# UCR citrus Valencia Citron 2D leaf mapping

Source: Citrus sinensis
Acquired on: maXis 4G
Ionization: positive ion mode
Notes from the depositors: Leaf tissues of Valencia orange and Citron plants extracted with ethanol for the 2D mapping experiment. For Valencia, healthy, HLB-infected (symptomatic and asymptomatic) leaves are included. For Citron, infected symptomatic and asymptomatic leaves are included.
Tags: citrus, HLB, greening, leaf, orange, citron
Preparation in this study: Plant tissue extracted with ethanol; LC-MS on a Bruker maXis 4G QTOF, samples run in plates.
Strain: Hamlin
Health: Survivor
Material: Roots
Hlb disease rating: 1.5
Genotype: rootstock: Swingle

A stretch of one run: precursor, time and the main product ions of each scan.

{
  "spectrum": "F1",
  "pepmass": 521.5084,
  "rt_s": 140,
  "peaks": [[231.093, 111], [321.936, 177], [371.775, 127], [400.326, 146], [422.842, 131], [427.195, 135], [442.495, 280], [453.955, 115], [456.807, 150], [466.460, 127], [489.479, 188], [498.498, 734], [507.498, 999], [519.002, 127]]
}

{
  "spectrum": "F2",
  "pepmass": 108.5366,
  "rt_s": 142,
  "peaks": [[87.006, 340], [95.013, 106], [97.513, 100], [98.512, 999]]
}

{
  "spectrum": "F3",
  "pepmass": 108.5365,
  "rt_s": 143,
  "peaks": [[86.004, 233], [87.004, 999], [96.014, 283], [105.013, 316], [105.032, 208]]
}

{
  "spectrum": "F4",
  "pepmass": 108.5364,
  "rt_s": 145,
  "peaks": [[87.004, 148], [96.010, 225], [96.071, 32], [97.515, 34], [98.514, 999]]
}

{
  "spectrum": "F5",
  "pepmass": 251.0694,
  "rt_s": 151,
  "peaks": [[195.050, 78], [216.928, 74], [219.947, 98], [221.978, 94], [223.950, 94], [229.997, 67], [230.977, 82], [234.955, 192], [239.917, 90], [245.968, 78], [251.071, 999]]
}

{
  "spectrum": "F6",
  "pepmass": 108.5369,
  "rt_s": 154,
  "peaks": [[86.002, 207], [87.004, 999], [96.010, 961], [99.015, 452], [105.015, 641]]
}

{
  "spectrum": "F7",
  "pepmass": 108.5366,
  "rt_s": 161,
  "peaks": [[87.004, 324], [89.044, 89], [96.009, 363], [97.512, 102], [98.512, 999]]
}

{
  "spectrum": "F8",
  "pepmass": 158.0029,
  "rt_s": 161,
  "peaks": [[78.996, 169], [83.046, 110], [90.975, 123], [106.991, 319], [114.968, 123], [125.001, 531], [133.980, 378], [135.946, 80], [142.985, 999], [143.981, 93], [152.952, 93], [153.000, 256], [154.954, 83], [158.002, 159]]
}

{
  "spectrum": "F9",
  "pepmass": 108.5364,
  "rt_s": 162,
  "peaks": [[77.999, 569], [87.004, 999], [96.011, 560], [98.015, 187]]
}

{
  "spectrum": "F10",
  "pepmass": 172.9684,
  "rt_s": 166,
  "peaks": [[124.040, 292], [125.984, 133], [131.014, 97], [131.930, 208], [132.002, 221], [133.983, 110], [143.997, 119], [149.058, 133], [150.013, 999], [150.044, 146], [151.016, 106], [156.976, 177], [158.998, 102], [171.040, 102]]
}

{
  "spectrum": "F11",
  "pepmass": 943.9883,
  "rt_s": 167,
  "peaks": [[468.824, 88], [510.198, 116], [562.757, 88], [576.738, 84], [592.629, 106], [645.681, 106], [675.726, 91], [688.785, 91], [714.690, 102], [770.171, 102], [838.682, 109], [861.681, 102], [922.006, 91], [943.997, 999]]
}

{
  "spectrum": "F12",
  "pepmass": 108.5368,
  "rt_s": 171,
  "peaks": [[86.008, 198], [87.002, 999], [96.011, 377], [105.017, 236]]
}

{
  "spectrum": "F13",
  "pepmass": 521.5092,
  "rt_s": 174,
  "peaks": [[180.023, 180], [229.011, 157], [257.944, 162], [260.108, 153], [289.102, 153], [344.955, 143], [386.469, 153], [386.937, 139], [422.867, 157], [481.709, 217], [498.017, 185], [498.485, 342], [507.498, 999], [508.001, 148]]
}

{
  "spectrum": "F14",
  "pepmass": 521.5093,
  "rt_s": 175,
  "peaks": [[230.024, 178], [247.939, 183], [265.080, 163], [292.230, 163], [370.876, 192], [429.458, 163], [438.404, 163], [453.953, 336], [498.498, 937], [498.996, 250], [499.495, 187], [507.494, 999], [510.009, 221], [516.514, 178]]
}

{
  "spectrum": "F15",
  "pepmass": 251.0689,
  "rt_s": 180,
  "peaks": [[138.065, 136], [144.915, 106], [157.007, 87], [163.943, 83], [175.037, 68], [186.936, 87], [192.043, 151], [201.947, 125], [215.980, 79], [216.939, 95], [228.100, 136], [230.052, 110], [234.945, 129], [251.071, 999]]
}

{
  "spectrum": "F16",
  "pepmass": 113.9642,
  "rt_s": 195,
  "peaks": [[90.949, 202], [103.943, 96], [113.963, 999]]
}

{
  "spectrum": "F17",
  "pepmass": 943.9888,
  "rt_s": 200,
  "peaks": [[173.015, 81], [259.111, 119], [439.427, 81], [496.196, 88], [544.772, 103], [659.368, 88], [730.966, 106], [743.249, 94], [744.355, 91], [756.881, 88], [785.867, 94], [799.654, 75], [855.619, 78], [943.994, 999]]
}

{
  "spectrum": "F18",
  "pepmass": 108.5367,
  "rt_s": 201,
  "peaks": [[82.998, 325], [87.004, 674], [96.011, 999], [98.018, 325], [99.017, 475]]
}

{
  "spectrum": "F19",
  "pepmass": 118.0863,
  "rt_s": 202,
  "peaks": [[106.495, 73], [115.504, 117], [118.088, 999]]
}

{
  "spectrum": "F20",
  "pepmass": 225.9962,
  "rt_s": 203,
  "peaks": [[90.974, 185], [126.047, 229], [128.061, 200], [131.050, 170], [159.057, 185], [171.081, 178], [174.984, 437], [175.041, 414], [182.022, 178], [184.972, 999], [194.048, 185], [207.979, 178], [213.055, 681], [214.071, 259]]
}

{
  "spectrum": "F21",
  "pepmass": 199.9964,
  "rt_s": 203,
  "peaks": [[106.990, 236], [116.973, 188], [124.999, 171], [158.972, 200], [167.034, 118], [174.978, 126], [175.958, 114], [176.039, 249], [176.980, 999], [185.050, 347], [194.052, 220], [194.991, 114], [196.987, 143], [199.998, 306]]
}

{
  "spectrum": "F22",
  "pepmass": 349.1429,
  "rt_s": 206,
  "peaks": [[180.005, 117], [252.908, 100], [256.887, 121], [266.916, 96], [277.291, 96], [290.901, 134], [301.904, 150], [306.842, 109], [312.948, 113], [323.895, 130], [325.068, 113], [330.114, 92], [335.890, 92], [349.144, 999]]
}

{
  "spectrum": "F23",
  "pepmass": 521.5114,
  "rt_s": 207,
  "peaks": [[229.084, 128], [282.085, 128], [404.483, 114], [413.826, 138], [427.353, 128], [433.941, 149], [455.818, 118], [498.499, 515], [498.733, 135], [498.991, 239], [507.502, 999], [508.012, 280], [509.976, 118], [516.511, 207]]
}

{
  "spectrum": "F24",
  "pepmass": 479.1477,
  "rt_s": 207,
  "peaks": [[251.069, 999], [252.071, 374], [261.232, 96], [269.052, 99], [269.081, 533], [270.025, 116], [319.070, 99], [358.927, 96], [368.186, 112], [368.886, 103], [390.019, 172], [390.337, 139], [430.883, 106], [466.805, 119]]
}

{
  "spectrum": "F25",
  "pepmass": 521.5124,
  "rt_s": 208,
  "peaks": [[229.933, 154], [259.097, 138], [319.939, 108], [436.237, 111], [442.484, 164], [446.872, 147], [463.013, 121], [471.814, 131], [498.489, 999], [502.007, 111], [507.501, 982], [507.995, 262], [508.511, 246], [509.999, 203]]
}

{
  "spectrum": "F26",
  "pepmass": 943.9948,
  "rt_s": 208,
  "peaks": [[525.689, 148], [582.027, 158], [615.227, 148], [683.740, 173], [723.687, 139], [752.654, 178], [756.744, 134], [779.876, 143], [798.673, 148], [800.065, 139], [818.613, 163], [838.222, 158], [881.795, 153], [944.009, 999]]
}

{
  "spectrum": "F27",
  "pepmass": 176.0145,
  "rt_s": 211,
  "peaks": [[125.008, 999], [133.974, 226], [140.962, 354], [146.963, 403], [150.016, 387], [151.980, 306], [152.033, 451], [157.994, 451], [158.007, 500], [162.053, 274], [164.975, 338], [174.080, 419]]
}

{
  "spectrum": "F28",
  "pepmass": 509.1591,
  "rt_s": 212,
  "peaks": [[251.067, 586], [269.072, 293], [280.135, 132], [281.081, 999], [282.078, 337], [295.975, 132], [299.087, 618], [309.914, 136], [375.856, 136], [412.865, 116], [431.857, 112], [432.852, 124], [466.986, 124], [470.446, 132]]
}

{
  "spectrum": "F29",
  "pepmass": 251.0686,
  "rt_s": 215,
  "peaks": [[112.992, 63], [150.983, 60], [174.979, 101], [181.952, 63], [202.988, 111], [211.984, 63], [229.992, 105], [234.950, 124], [235.217, 79], [235.935, 73], [242.927, 70], [247.090, 51], [248.992, 63], [251.065, 999]]
}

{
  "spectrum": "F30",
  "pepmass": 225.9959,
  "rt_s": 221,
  "peaks": [[156.980, 179], [157.978, 302], [158.071, 137], [174.984, 207], [175.037, 330], [184.054, 179], [184.970, 999], [185.059, 132], [187.045, 221], [201.054, 174], [202.150, 155], [211.081, 160], [213.057, 311], [214.064, 471]]
}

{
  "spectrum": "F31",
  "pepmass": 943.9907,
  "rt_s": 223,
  "peaks": [[359.905, 127], [374.369, 146], [634.761, 132], [670.131, 122], [671.669, 156], [673.967, 117], [690.843, 122], [703.150, 117], [710.874, 127], [764.203, 146], [766.664, 122], [771.682, 146], [902.012, 141], [943.990, 999]]
}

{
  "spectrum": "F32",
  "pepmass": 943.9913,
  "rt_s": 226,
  "peaks": [[123.053, 122], [455.381, 103], [472.012, 103], [474.421, 96], [685.166, 115], [714.186, 96], [718.190, 145], [728.251, 130], [801.109, 100], [802.832, 138], [805.629, 100], [815.189, 100], [822.648, 111], [943.995, 999]]
}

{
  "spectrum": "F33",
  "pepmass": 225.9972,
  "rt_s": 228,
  "peaks": [[134.028, 595], [147.040, 744], [155.091, 531], [160.994, 680], [166.961, 786], [171.979, 531], [174.986, 786], [175.035, 893], [184.967, 893], [187.036, 999], [200.944, 531], [202.984, 914], [213.053, 765], [214.061, 999]]
}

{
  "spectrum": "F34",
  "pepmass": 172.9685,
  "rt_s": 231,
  "peaks": [[104.007, 60], [113.058, 83], [132.005, 43], [133.925, 67], [140.026, 103], [149.024, 93], [150.013, 999], [154.977, 176], [155.049, 80], [160.970, 90], [161.039, 266], [163.992, 63]]
}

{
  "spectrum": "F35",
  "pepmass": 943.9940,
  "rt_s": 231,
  "peaks": [[448.432, 86], [449.735, 96], [610.658, 82], [642.757, 82], [652.865, 93], [705.139, 113], [725.891, 103], [739.686, 89], [761.164, 110], [827.192, 86], [838.787, 96], [916.474, 96], [920.588, 89], [944.004, 999]]
}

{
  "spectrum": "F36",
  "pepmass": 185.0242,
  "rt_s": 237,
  "peaks": [[77.005, 340], [123.039, 446], [142.988, 882], [143.981, 291], [161.038, 999], [162.026, 630], [163.125, 330], [170.039, 534], [172.970, 727], [173.962, 388], [179.049, 369], [180.998, 301], [181.949, 514], [182.051, 718]]
}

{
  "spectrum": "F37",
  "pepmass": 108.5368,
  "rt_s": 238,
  "peaks": [[87.005, 216], [96.008, 269], [98.512, 999], [104.038, 74]]
}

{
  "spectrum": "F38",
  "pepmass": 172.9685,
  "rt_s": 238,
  "peaks": [[102.055, 115], [107.883, 93], [122.020, 93], [125.982, 100], [133.981, 100], [140.036, 82], [142.033, 111], [148.974, 82], [150.015, 999], [151.987, 154], [155.109, 115], [161.020, 118], [168.028, 122], [170.044, 172]]
}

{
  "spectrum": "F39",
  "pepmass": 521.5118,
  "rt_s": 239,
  "peaks": [[99.984, 135], [274.897, 124], [321.950, 174], [380.864, 135], [388.875, 139], [434.726, 143], [459.816, 143], [489.462, 132], [498.498, 658], [498.978, 252], [499.510, 201], [507.501, 999], [508.002, 430], [516.509, 209]]
}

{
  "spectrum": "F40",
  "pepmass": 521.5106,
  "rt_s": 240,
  "peaks": [[155.981, 138], [188.927, 134], [247.931, 150], [271.925, 134], [368.865, 134], [386.471, 142], [395.484, 142], [471.491, 150], [498.492, 999], [498.710, 134], [500.488, 163], [505.015, 142], [507.501, 568], [508.003, 159]]
}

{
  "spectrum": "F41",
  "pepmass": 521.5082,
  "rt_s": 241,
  "peaks": [[323.887, 179], [386.477, 152], [395.477, 139], [439.364, 143], [465.151, 175], [467.816, 139], [474.928, 166], [489.513, 206], [489.868, 157], [498.500, 999], [507.502, 726], [507.999, 139], [509.526, 157], [510.007, 220]]
}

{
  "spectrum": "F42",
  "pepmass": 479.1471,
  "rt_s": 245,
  "peaks": [[251.070, 999], [252.070, 235], [260.980, 150], [266.086, 197], [269.077, 338], [271.082, 230], [283.951, 145], [290.906, 127], [356.988, 183], [362.834, 122], [373.298, 122], [389.849, 127], [440.855, 169], [442.325, 131]]
}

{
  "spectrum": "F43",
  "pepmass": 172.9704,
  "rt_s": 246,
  "peaks": [[104.010, 83], [115.091, 65], [119.016, 110], [125.019, 77], [130.006, 56], [132.006, 339], [142.048, 140], [143.994, 62], [147.048, 59], [149.016, 59], [150.015, 999], [169.067, 74], [170.041, 62], [170.969, 80]]
}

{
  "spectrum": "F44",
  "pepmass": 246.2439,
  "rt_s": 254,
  "peaks": [[106.085, 89], [115.057, 39], [189.051, 266], [190.063, 97], [195.049, 66], [197.010, 66], [216.970, 41], [219.088, 95], [221.828, 39], [222.081, 47], [225.985, 72], [230.087, 39], [233.760, 64], [246.247, 999]]
}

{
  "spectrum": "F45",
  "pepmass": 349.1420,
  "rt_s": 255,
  "peaks": [[151.097, 125], [225.934, 108], [231.111, 112], [239.937, 138], [259.089, 108], [262.925, 121], [264.981, 104], [274.943, 121], [281.901, 125], [281.933, 156], [317.884, 138], [334.717, 130], [335.911, 104], [349.147, 999]]
}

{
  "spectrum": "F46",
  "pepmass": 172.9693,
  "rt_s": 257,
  "peaks": [[109.100, 47], [124.972, 102], [125.984, 82], [132.000, 212], [143.998, 133], [147.043, 133], [148.021, 63], [149.022, 78], [150.014, 999], [151.026, 141], [156.051, 153], [157.125, 71], [162.003, 141], [170.045, 235]]
}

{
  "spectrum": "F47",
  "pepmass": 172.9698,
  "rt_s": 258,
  "peaks": [[83.049, 115], [84.960, 122], [91.051, 79], [99.985, 90], [110.965, 155], [131.013, 111], [132.004, 356], [133.981, 201], [150.013, 999], [151.004, 108], [156.957, 75], [157.077, 83], [160.991, 140], [161.039, 97]]
}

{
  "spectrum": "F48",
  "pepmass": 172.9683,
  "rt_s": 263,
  "peaks": [[102.014, 80], [102.966, 100], [128.985, 96], [132.004, 179], [133.041, 100], [150.016, 999], [160.987, 103], [161.036, 88], [162.008, 103], [170.042, 151], [172.971, 107]]
}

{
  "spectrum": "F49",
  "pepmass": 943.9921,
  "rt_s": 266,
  "peaks": [[221.096, 140], [544.917, 144], [547.759, 132], [565.286, 123], [612.778, 169], [631.131, 123], [656.757, 115], [664.842, 152], [676.623, 140], [685.259, 132], [754.708, 144], [794.718, 136], [823.169, 136], [943.994, 999]]
}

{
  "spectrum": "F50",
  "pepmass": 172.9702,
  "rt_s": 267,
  "peaks": [[84.957, 89], [97.991, 86], [109.103, 103], [114.051, 113], [122.025, 185], [132.014, 110], [143.999, 89], [148.022, 100], [149.935, 110], [150.014, 999], [151.028, 127], [168.026, 100], [170.069, 86], [170.164, 86]]
}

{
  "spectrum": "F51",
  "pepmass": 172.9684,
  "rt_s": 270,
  "peaks": [[88.014, 76], [127.000, 109], [132.001, 199], [143.021, 123], [143.997, 99], [149.024, 118], [149.924, 90], [150.015, 999], [156.963, 170], [166.005, 156], [170.032, 137]]
}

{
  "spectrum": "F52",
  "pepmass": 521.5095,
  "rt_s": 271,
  "peaks": [[150.970, 113], [265.149, 110], [370.219, 139], [388.474, 146], [390.338, 154], [426.809, 117], [434.359, 117], [459.129, 143], [464.174, 121], [498.497, 728], [499.016, 157], [507.497, 999], [509.994, 293], [519.360, 113]]
}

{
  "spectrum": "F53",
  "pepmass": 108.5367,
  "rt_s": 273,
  "peaks": [[86.006, 157], [87.006, 243], [90.905, 114], [96.009, 999], [97.010, 250], [97.029, 185], [105.017, 214]]
}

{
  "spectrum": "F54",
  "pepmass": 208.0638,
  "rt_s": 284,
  "peaks": [[84.959, 292], [99.067, 95], [143.996, 999], [156.971, 84], [162.011, 243], [163.020, 84], [174.973, 129], [184.968, 388], [185.048, 186], [194.964, 133], [194.991, 84], [202.091, 91], [202.977, 194], [206.059, 110]]
}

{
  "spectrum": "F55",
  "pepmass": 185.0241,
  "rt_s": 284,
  "peaks": [[116.002, 142], [133.982, 137], [140.996, 279], [142.984, 299], [144.995, 132], [160.970, 147], [160.993, 132], [161.036, 999], [170.038, 166], [172.971, 166], [173.014, 137], [174.983, 211], [179.048, 323], [182.053, 250]]
}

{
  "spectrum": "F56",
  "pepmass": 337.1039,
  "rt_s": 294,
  "peaks": [[208.013, 51], [210.061, 47], [269.915, 46], [276.901, 54], [294.918, 56], [297.094, 69], [305.992, 52], [312.912, 46], [312.930, 69], [314.930, 54], [315.900, 47], [317.912, 46], [330.874, 54], [337.104, 999]]
}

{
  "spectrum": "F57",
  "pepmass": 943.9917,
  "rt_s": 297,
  "peaks": [[128.084, 126], [268.991, 110], [412.793, 114], [436.919, 114], [484.781, 126], [665.707, 162], [695.637, 102], [722.827, 134], [749.860, 122], [828.633, 138], [899.800, 126], [914.552, 179], [934.617, 106], [943.995, 999]]
}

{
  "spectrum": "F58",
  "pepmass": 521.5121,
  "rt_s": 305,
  "peaks": [[95.008, 204], [321.919, 121], [350.408, 109], [433.942, 151], [447.956, 151], [451.495, 113], [461.003, 132], [461.457, 155], [498.493, 528], [499.500, 151], [500.767, 132], [507.498, 999], [508.012, 132], [509.999, 151]]
}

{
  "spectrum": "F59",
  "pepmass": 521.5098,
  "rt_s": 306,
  "peaks": [[339.975, 114], [395.477, 99], [435.854, 99], [453.444, 99], [497.039, 111], [498.430, 108], [498.494, 645], [498.993, 135], [500.499, 105], [502.332, 108], [507.495, 999], [507.996, 246], [510.004, 171], [516.508, 222]]
}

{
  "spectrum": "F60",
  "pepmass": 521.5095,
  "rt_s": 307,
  "peaks": [[231.102, 112], [259.097, 139], [362.118, 177], [394.861, 116], [395.481, 129], [426.845, 109], [462.964, 109], [492.805, 112], [498.507, 340], [499.000, 228], [507.502, 999], [507.990, 258], [510.006, 146], [516.496, 265]]
}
